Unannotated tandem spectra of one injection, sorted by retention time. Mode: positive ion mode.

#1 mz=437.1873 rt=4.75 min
strong (>30%): 437.1879
medium (5-30%): 70.0254 84.0443 110.0389 136.0452 148.9848 245.1083 303.1069
weak (<5%): 168.9941 223.0284

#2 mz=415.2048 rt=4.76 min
strong (>30%): 119.0553 133.0358
medium (5-30%): 80.9958 107.0535 108.0580 110.0378 120.0595 129.0714 134.0386 135.0503 148.9868 289.9335 335.1413 413.2132

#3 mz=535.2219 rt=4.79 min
strong (>30%): 461.1828 462.1861 479.1935
medium (5-30%): 130.9709 136.0458 148.9844 226.1348 405.1528 409.1850 423.1647 443.1733 463.1840 480.1976 533.3707

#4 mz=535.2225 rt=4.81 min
strong (>30%): 443.1701 461.1824 479.1921
medium (5-30%): 70.0262 110.0388 129.0723 166.9961 367.1341 405.1515 423.1652 462.1851 463.1859 480.1952 533.3705

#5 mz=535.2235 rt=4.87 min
strong (>30%): 461.1818 462.1870
medium (5-30%): 70.0251 129.0736 148.9845 226.1358 405.1541 406.1652 423.1630 443.1750 444.1723 463.1829 479.1942 533.3768

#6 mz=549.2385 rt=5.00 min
strong (>30%): 475.1991
medium (5-30%): 148.9861 419.1743 437.1821 457.1866 458.1883 476.2053 477.1965 493.2106 494.2086 547.2158 547.3571
weak (<5%): 130.9723 495.2175

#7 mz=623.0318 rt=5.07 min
strong (>30%): 477.9855 540.0034 558.0150 623.0317
medium (5-30%): 289.9292 331.9424 351.9494 393.9626 413.9697 415.9651 455.9821 457.9779 475.9884 541.0067

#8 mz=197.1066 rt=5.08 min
strong (>30%): 70.0256 98.0261 124.0821 154.0471 197.1051
medium (5-30%): 72.0431 98.9419 100.0415 130.9748 141.1101 152.0796 153.0404 169.1084 180.0838

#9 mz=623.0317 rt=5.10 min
strong (>30%): 477.9852 540.0027 558.0150 623.0315
medium (5-30%): 289.9290 331.9423 351.9492 393.9624 413.9686 415.9654 455.9819 457.9787 475.9888 541.0067

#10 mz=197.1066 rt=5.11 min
strong (>30%): 70.0261 98.0260 124.0811 154.0471 169.1088 197.1075
medium (5-30%): 72.0409 100.0422 126.0479 141.1107 153.0396 155.0514 180.0763 195.0902

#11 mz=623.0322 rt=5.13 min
strong (>30%): 477.9844 540.0033 558.0144 623.0309
medium (5-30%): 289.9292 331.9416 351.9497 393.9620 413.9701 415.9655 455.9819 457.9772 475.9894 541.0054

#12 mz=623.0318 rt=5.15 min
strong (>30%): 477.9848 540.0038 558.0154 623.0316
medium (5-30%): 289.9295 331.9429 351.9490 393.9634 413.9693 415.9655 455.9814 457.9786 475.9891 541.0056

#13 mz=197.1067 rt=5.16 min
strong (>30%): 70.0259 98.0261 124.0828 154.0464 169.1091 197.1063
medium (5-30%): 72.0414 100.0394 121.0452 137.0422 141.1092 153.0398 180.0771 195.0911

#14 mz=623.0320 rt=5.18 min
strong (>30%): 477.9848 540.0033 558.0145 623.0316
medium (5-30%): 289.9306 331.9424 351.9500 393.9629 413.9699 415.9649 455.9827 457.9792 475.9896 541.0063

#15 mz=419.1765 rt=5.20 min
strong (>30%): 98.9419 130.9718 148.9862 166.9965 321.1318 419.1779
medium (5-30%): 112.9575 136.9826 146.9520 211.1246 221.0356 223.0302

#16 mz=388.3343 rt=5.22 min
strong (>30%): 132.0721 283.2484
medium (5-30%): 88.0408 114.0601 133.0757 284.2515 388.3330
weak (<5%): 130.9730 150.0857

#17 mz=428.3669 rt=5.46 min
strong (>30%): 309.2653
medium (5-30%): 310.2692 324.3124 428.3675
weak (<5%): 83.0493 185.0067 311.2764

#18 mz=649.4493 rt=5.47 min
strong (>30%): 649.4495
weak (<5%): 351.2870

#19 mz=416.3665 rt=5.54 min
strong (>30%): 283.2490 297.2654 298.2671
medium (5-30%): 284.2526 416.3646
weak (<5%): 299.2753

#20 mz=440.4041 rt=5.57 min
strong (>30%): 283.2495 340.3107 341.3112 440.4045
medium (5-30%): 84.0441 85.0293 102.0577 284.2496 300.2722 301.2859 438.1881
weak (<5%): 126.0244 132.9696 223.0294

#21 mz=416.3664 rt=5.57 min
strong (>30%): 283.2472 297.2650 298.2673
medium (5-30%): 284.2523 299.2755 416.3680
weak (<5%): 95.0508 119.0527 285.2549

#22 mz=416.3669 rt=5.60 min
strong (>30%): 283.2484 297.2639
medium (5-30%): 130.9739 284.2520 298.2715 416.3638
weak (<5%): 109.0668

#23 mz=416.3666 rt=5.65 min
strong (>30%): 132.0725 311.2813
medium (5-30%): 114.0595 133.0763 150.0857 283.2483 312.2844 313.2880 416.3649
weak (<5%): 88.0399 115.0642

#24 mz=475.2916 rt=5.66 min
strong (>30%): 251.0305 307.0966 363.1628
medium (5-30%): 252.0350 308.0999 364.1672 419.2260
weak (<5%): 147.0898 309.1006 365.1658

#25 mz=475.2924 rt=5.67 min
strong (>30%): 251.0298 307.0966 363.1621
medium (5-30%): 252.0337 308.0995 364.1644

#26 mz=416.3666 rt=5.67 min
strong (>30%): 132.0727 311.2820 312.2851
medium (5-30%): 88.0396 114.0598 133.0757 150.0856 251.0328 416.3665
weak (<5%): 283.2500 313.2918

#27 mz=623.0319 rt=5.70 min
strong (>30%): 477.9849 540.0034 558.0143 623.0317
medium (5-30%): 331.9432 351.9503 393.9634 413.9714 415.9651 455.9823 475.9891 541.0060 619.4367 620.4438

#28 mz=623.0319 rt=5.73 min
strong (>30%): 477.9853 540.0037 558.0147 623.0314
medium (5-30%): 289.9289 331.9427 351.9503 393.9616 413.9693 415.9659 455.9822 457.9794 475.9893 541.0074

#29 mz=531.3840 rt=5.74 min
strong (>30%): 531.3835
medium (5-30%): 311.2810 312.2855
weak (<5%): 102.0570 189.0690 251.0301 349.1740 356.3125 363.1570 408.3354

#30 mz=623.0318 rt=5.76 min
strong (>30%): 477.9847 540.0035 558.0152 623.0323
medium (5-30%): 289.9290 331.9423 351.9499 393.9622 413.9690 415.9642 455.9821 457.9781 475.9895 541.0048

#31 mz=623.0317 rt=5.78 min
strong (>30%): 477.9849 540.0031 558.0151 623.0319
medium (5-30%): 289.9286 331.9420 351.9488 393.9623 413.9691 415.9652 455.9816 457.9781 475.9889 541.0056

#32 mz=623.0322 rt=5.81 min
strong (>30%): 477.9846 540.0032 558.0150 623.0311
medium (5-30%): 289.9285 331.9423 351.9504 393.9627 413.9685 415.9647 455.9821 457.9775 475.9890 541.0054

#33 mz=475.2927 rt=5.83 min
strong (>30%): 251.0302 307.0962 363.1617
medium (5-30%): 252.0330 308.0983 364.1659
weak (<5%): 147.0885 269.0417 325.1041 419.2265

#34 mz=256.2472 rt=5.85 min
strong (>30%): 256.2463
medium (5-30%): 88.0399 102.0578
weak (<5%): 74.0209 116.0758 130.0920 144.1133 158.1273

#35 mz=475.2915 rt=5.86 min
strong (>30%): 251.0293 307.0960 363.1615
medium (5-30%): 252.0323 269.0409 308.1002 364.1653
weak (<5%): 147.0907 309.1030 419.2261

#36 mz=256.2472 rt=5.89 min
strong (>30%): 256.2471
medium (5-30%): 88.0395 97.0679

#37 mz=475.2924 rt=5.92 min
strong (>30%): 251.0306 307.0972 363.1628
medium (5-30%): 252.0339 308.0987 364.1644
weak (<5%): 147.0943 419.2212

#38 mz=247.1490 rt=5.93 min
strong (>30%): 120.0509 124.0567
medium (5-30%): 70.0256 98.0254 148.0602 149.0580 153.0400 154.0468

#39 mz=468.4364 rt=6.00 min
strong (>30%): 311.2823 368.3436 369.3454 468.4354
medium (5-30%): 102.0574 123.0873 312.2852 328.3087
weak (<5%): 313.2872

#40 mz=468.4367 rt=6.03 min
strong (>30%): 311.2829 368.3433 468.4367
medium (5-30%): 102.0586 312.2849 328.3080 369.3463
weak (<5%): 329.3115

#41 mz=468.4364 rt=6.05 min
strong (>30%): 311.2812 368.3437 369.3472 468.4342
medium (5-30%): 85.0287 102.0579 312.2842 328.3061
weak (<5%): 128.0770 184.1467 370.3541

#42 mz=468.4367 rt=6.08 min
strong (>30%): 311.2821 368.3437 369.3452 468.4375
medium (5-30%): 102.0586 312.2834 328.3107
weak (<5%): 81.0330 84.0435 85.0291 123.0866 171.0386 313.2960 370.3549

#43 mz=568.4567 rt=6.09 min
strong (>30%): 311.2836 368.3436
medium (5-30%): 102.0575 123.0858 312.2841 369.3477 568.4549
weak (<5%): 81.0313 284.2795

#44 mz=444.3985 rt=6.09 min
strong (>30%): 311.2826
medium (5-30%): 312.2854 325.2961 444.3993

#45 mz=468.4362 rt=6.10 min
strong (>30%): 311.2824 312.2842 368.3440 369.3453 468.4355
medium (5-30%): 85.0276 102.0586 123.0861 328.3093 329.3141 370.3514
weak (<5%): 283.2496 412.3687

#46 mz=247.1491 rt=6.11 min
strong (>30%): 124.0566
medium (5-30%): 107.0257 120.0492 148.0594 154.0458 165.0871
weak (<5%): 91.0170 103.0198 125.0532 153.0437

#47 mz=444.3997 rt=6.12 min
strong (>30%): 311.2819
medium (5-30%): 312.2851 444.4019
weak (<5%): 313.2918

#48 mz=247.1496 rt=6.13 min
strong (>30%): 124.0570 154.0472
medium (5-30%): 98.0261 103.0203 107.0273 120.0508 125.0604 148.0582 149.0630 165.0879 172.0880
weak (<5%): 91.0188

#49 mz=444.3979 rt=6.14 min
strong (>30%): 311.2809
medium (5-30%): 312.2849 444.3999
weak (<5%): 111.0863

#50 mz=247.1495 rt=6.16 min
strong (>30%): 124.0564 148.0595
medium (5-30%): 70.0262 98.0242 107.0272 111.9960 120.0500 154.0483 165.0895
weak (<5%): 83.0246 172.0900 217.1113

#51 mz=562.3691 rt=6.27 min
strong (>30%): 562.3664
medium (5-30%): 559.1320 560.1241
weak (<5%): 133.0568 177.0887 559.4199 559.5153

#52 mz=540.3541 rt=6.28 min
strong (>30%): 540.3522
medium (5-30%): 355.0663
weak (<5%): 133.0559 166.0596 177.0856 223.0443 256.2486 282.2672 283.2532 311.2780 356.0569 497.2671 498.2834 537.4883

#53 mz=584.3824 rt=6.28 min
strong (>30%): 558.0157 584.3826
medium (5-30%): 133.0566 540.8870 559.0085

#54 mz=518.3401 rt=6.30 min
strong (>30%): 518.3381
medium (5-30%): 133.0574
weak (<5%): 89.0246 515.3873

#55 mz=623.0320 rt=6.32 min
strong (>30%): 477.9849 540.0035 558.0156 623.0314
medium (5-30%): 289.9297 331.9420 351.9488 393.9621 413.9693 415.9664 455.9821 457.9780 475.9891 541.0065

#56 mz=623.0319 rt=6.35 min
strong (>30%): 477.9842 540.0037 558.0151 623.0317
medium (5-30%): 289.9293 331.9427 351.9497 393.9630 413.9691 415.9660 455.9816 457.9793 475.9897 541.0064

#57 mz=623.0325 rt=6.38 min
strong (>30%): 477.9847 540.0042 558.0153 623.0323
medium (5-30%): 289.9286 331.9427 351.9484 393.9632 413.9702 415.9664 455.9819 457.9790 475.9892 541.0064

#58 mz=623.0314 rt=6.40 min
strong (>30%): 477.9851 540.0034 558.0148 623.0320
medium (5-30%): 289.9292 291.9251 331.9423 351.9501 393.9633 413.9701 415.9659 455.9817 475.9890 541.0056

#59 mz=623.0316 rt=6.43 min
strong (>30%): 477.9845 540.0033 558.0150 623.0309
medium (5-30%): 289.9295 331.9424 351.9495 393.9630 413.9690 415.9658 455.9821 457.9757 475.9889 541.0043

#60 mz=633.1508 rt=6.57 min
strong (>30%): 633.1493
medium (5-30%): 223.0432 225.0336 284.9960 285.9905 299.0495 300.0506 301.0473 355.0591 356.0603 357.0566 358.0537 359.0167 361.0160

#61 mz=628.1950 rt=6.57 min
strong (>30%): 223.0444 225.0230 284.9956 299.0477 355.0600 356.0603
medium (5-30%): 266.9821 281.0354 285.9967 300.0500 301.0462 357.0582 359.0194 371.0926

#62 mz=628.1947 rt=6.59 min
strong (>30%): 223.0448 284.9946 299.0487 355.0592
medium (5-30%): 225.0259 266.9836 281.0385 300.0485 356.0614 357.0556 359.0205 360.0189 371.0917 625.0350

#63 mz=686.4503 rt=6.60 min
strong (>30%): 686.4498
weak (<5%): 133.0595 146.0667 166.0644 177.0900 188.0804 194.9794 221.1202 333.1762 377.2018 495.4495

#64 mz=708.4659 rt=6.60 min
strong (>30%): 708.4649
medium (5-30%): 133.0573 144.0500 537.4913
weak (<5%): 89.0233 378.2876 564.5054

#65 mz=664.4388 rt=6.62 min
strong (>30%): 664.4377
weak (<5%): 89.0237 115.0557 133.0572 144.0488 166.0653 177.0894 210.0949 351.2927 369.2978 377.2116 495.2579 551.3215 622.0227

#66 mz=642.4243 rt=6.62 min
strong (>30%): 642.4227
weak (<5%): 89.0257 97.0663 133.0568 144.0496 166.0634 177.0884 188.0810 221.1205 283.2461 333.1813 377.2037 419.2211 639.3829

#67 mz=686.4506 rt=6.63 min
strong (>30%): 686.4506
medium (5-30%): 177.0878
weak (<5%): 89.0246 133.0547 166.0642 188.0788 221.1176 236.9284 284.7984 413.2604

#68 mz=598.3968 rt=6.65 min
strong (>30%): 598.3962
weak (<5%): 89.0238 133.0557 144.0487 166.0663 177.0891 188.0798 283.2509 309.1752 311.2924 312.3117 377.2016 421.2296 596.5958

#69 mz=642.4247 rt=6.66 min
strong (>30%): 642.4235
medium (5-30%): 133.0575
weak (<5%): 89.0236 144.0487 166.0641 177.0879 377.2058 545.4485 569.6995 640.5057

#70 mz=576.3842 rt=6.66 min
strong (>30%): 576.3842
weak (<5%): 89.0240 123.0076 133.0572 144.0492 166.0668 177.0871 188.0785 221.1187 377.2017 421.2314 525.2826 569.3102 573.4563

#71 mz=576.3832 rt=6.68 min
strong (>30%): 576.3818
weak (<5%): 89.0239 133.0571 144.0502 166.0652 177.0891 221.1170 289.1463 333.1759 377.1993 421.2342 569.3090

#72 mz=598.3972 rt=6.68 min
strong (>30%): 598.3969
weak (<5%): 89.0236 133.0564 144.0474 166.0661 177.0904 210.0951 221.1195 310.2946 311.2939 312.3115 333.1858 377.1937 596.6003

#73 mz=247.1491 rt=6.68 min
strong (>30%): 124.0564
medium (5-30%): 107.0276 120.0500 125.0590 148.0596 154.0487 165.0883
weak (<5%): 98.0262 189.0912

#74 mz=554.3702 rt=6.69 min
strong (>30%): 554.3687
weak (<5%): 85.0651 89.0243 133.0571 144.0506 166.0645 177.0865 210.0960 229.1342 299.0460 333.1753 377.2012 551.4943 551.6288

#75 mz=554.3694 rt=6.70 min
strong (>30%): 554.3697
weak (<5%): 89.0247 133.0570 144.0484 166.0659 177.0892 221.1186 229.1359 333.1753 355.0584 525.2894 551.4988 551.6271 552.6331

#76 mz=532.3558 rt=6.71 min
strong (>30%): 532.3554
weak (<5%): 89.0233 133.0567 144.0504 166.0659 177.0861 188.0769 221.1204 361.1831 377.1786 417.2450 418.2509 473.3135 495.2978

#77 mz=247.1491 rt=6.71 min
strong (>30%): 124.0568 148.0596
medium (5-30%): 107.0290 120.0503 125.0594 154.0483 165.0889
weak (<5%): 83.0230

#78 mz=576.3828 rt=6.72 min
strong (>30%): 576.3821
weak (<5%): 133.0568 144.0468 166.0656 177.0878 377.2071 569.3036 573.0350 574.4025

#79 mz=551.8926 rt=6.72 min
strong (>30%): 89.0222 111.0853 133.0610 144.0505 166.0615 177.0874 229.1330 298.2622 355.0603 413.2603 421.2301 441.3171 550.2947

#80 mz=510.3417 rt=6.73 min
strong (>30%): 510.3400
medium (5-30%): 256.2441
weak (<5%): 89.0228 119.0543 133.0582 144.0482 166.0629 188.0813 283.2480 284.2473 377.2036 419.1999 481.8199 507.3499

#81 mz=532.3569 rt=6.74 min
strong (>30%): 495.2945 532.3550
medium (5-30%): 361.1831 417.2475 418.2485 473.3153 496.3044
weak (<5%): 133.0574 162.8838 166.0650 177.0881 305.1200 362.1840 474.3176

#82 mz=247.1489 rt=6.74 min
strong (>30%): 124.0565
medium (5-30%): 107.0278 120.0499 148.0597 154.0464 165.0889
weak (<5%): 98.0254 125.0620

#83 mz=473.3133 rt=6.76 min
strong (>30%): 249.0507 305.1164 361.1830
medium (5-30%): 250.0538 251.0295 306.1209 307.0945 362.1877 363.1620 417.2501 418.2537

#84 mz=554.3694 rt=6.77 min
strong (>30%): 554.3686
weak (<5%): 89.0244 133.0545 144.0498 177.0885 229.1331 298.2578 356.0576 360.3105 495.2946 551.5019 551.6313 552.5045 552.6385

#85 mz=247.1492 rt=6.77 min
strong (>30%): 124.0564
medium (5-30%): 107.0290 120.0497 148.0602 154.0473 165.0881
weak (<5%): 125.0595 149.0600

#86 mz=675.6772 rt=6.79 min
strong (>30%): 338.3308
medium (5-30%): 97.0667 111.0853 114.0594 135.0875 149.1049 163.1229 303.2918 321.3025 322.3064 339.3343
weak (<5%): 109.0690 128.0770 304.2940

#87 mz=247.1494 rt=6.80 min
strong (>30%): 124.0565
medium (5-30%): 98.0265 107.0271 120.0496 125.0603 148.0599 154.0469
weak (<5%): 83.0248 165.0879

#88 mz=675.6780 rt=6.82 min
strong (>30%): 338.3306 339.3336
medium (5-30%): 111.0479 114.0588 135.0897 142.0940 149.1052 167.1193 226.1982 303.2906 321.3031 322.3069
weak (<5%): 128.0754 170.1290

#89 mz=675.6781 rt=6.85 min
strong (>30%): 321.3025 338.3304
medium (5-30%): 83.0494 97.0670 109.0690 111.0863 121.0705 135.0884 149.1060 198.1652 303.2906 304.2942 322.3060 339.3355

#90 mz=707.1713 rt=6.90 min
strong (>30%): 707.1707
medium (5-30%): 223.0448 225.0245 284.9969 299.0483 300.0467 301.0459 355.0578 356.0590 357.0592 358.0580 359.0193 361.0142 431.0808

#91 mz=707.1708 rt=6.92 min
strong (>30%): 707.1704
medium (5-30%): 223.0446 225.0363 284.9959 286.9915 299.0470 300.0498 301.0475 355.0594 356.0590 357.0578 358.0595 359.0180 431.0761

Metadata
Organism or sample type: Staphylococcus sp.
Acquired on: impact HD
Preparation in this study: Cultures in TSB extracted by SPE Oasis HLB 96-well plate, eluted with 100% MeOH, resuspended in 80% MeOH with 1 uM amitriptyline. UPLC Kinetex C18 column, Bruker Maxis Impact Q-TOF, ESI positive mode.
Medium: TSB
Material: culture extract of skin isolate
Setting: human skin isolate
Extract: SPE HLB, 100% MeOH elution
Project: Human Skin Microbiome Isolates
Accession: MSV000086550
